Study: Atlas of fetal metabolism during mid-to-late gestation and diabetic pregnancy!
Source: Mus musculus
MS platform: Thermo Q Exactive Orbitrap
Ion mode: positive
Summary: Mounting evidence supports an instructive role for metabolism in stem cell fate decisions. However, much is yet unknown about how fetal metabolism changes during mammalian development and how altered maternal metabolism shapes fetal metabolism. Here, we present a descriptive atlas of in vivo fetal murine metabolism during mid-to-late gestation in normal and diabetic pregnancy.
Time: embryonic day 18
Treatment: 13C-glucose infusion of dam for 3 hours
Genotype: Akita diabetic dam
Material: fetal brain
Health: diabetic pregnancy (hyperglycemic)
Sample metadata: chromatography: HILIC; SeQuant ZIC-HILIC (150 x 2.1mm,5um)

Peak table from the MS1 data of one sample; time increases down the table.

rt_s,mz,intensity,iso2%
100,236.1126,2.1e5,-
100,282.2346,2.0e5,-
100,153.0907,1.6e5,-
100,270.2422,1.5e5,-
100,308.2212,1.3e5,-
100,341.3156,1.2e5,-
100,295.2736,1.2e5,-
100,254.2476,1.0e5,-
100,512.4152,1.0e5,-
100,209.1897,1.0e5,-
100,280.1985,9.4e4,-
100,171.1014,9.1e4,-
100,589.5656,9.0e4,-
100,397.3135,8.8e4,-
100,744.5872,8.8e4,-
100,267.1220,8.8e4,-
100,299.4422,8.4e4,-
100,299.3613,8.1e4,-
100,210.1850,7.7e4,-
100,128.1069,5.7e4,-
103,481.4719,2.4e5,-
103,428.3730,2.0e5,-
103,283.1169,2.0e5,-
103,480.3078,1.8e5,-
103,403.1744,1.5e5,-
103,207.1588,1.5e5,-
103,175.0963,1.5e5,-
103,520.3385,1.2e5,-
103,502.2933,1.2e5,-
103,219.1868,1.2e5,-
103,135.0803,1.1e5,-
103,326.2316,1.1e5,-
103,226.2161,1.0e5,-
103,256.3058,1.0e5,-
103,432.2370,9.3e4,-
103,255.1586,8.9e4,-
103,70.8198,8.2e4,-
106,454.2919,2.3e5,-
106,276.2320,2.2e5,-
106,328.2474,2.1e5,-
106,526.2919,1.9e5,-
106,398.3257,1.8e5,-
106,198.1850,1.7e5,-
106,107.0705,1.7e5,-
106,142.1225,1.7e5,-
106,172.1693,1.6e5,-
106,544.3391,1.5e5,-
106,243.6843,1.5e5,-
106,272.2579,1.4e5,-
106,256.1550,1.4e5,-
106,307.2372,1.3e5,-
106,228.1955,1.2e5,-
106,309.2264,1.2e5,-
106,438.2975,1.1e5,-
106,365.3003,9.8e4,-
106,480.3436,6.8e4,-
109,372.3102,2.3e5,-
109,432.2795,1.4e5,-
109,266.2051,1.3e5,-
109,300.2894,1.2e5,-
109,370.2947,1.1e5,-
109,144.1381,7.3e4,-
112,244.1905,1.8e5,-
112,155.1064,1.5e5,-
112,518.3206,8.8e4,-
112,180.1016,8.8e4,-
112,183.1016,7.8e4,-
112,204.0688,7.3e4,-
112,169.1221,6.9e4,-
115,244.2269,1.6e5,-
115,283.1748,1.5e5,-
115,117.0911,1.5e5,-
115,292.2115,1.4e5,-
115,224.1640,1.3e5,-
115,330.1694,6.1e4,-
115,177.1118,4.2e4,-
118,246.2423,1.4e5,-
118,185.1170,1.2e5,-
118,221.1696,9.7e4,-
118,111.1170,5.8e4,-
118,257.1488,5.7e4,-
121,229.1542,2.3e5,-
121,149.0231,2.0e5,-
121,158.1174,1.7e5,-
121,223.1415,1.7e5,-
121,216.1594,1.6e5,-
121,228.1229,1.4e5,-
121,139.1116,1.4e5,-
121,198.1487,1.3e5,-
121,167.1064,1.2e5,-
121,246.2171,1.2e5,-
121,218.1384,1.1e5,-
121,186.1122,1.1e5,-
121,134.1174,9.0e4,-
121,203.1387,6.8e4,-
121,72.0442,5.1e4,-
121,198.1120,5.0e4,-
121,217.1066,4.9e4,-
124,260.1851,2.2e5,-
124,162.0581,1.6e5,-
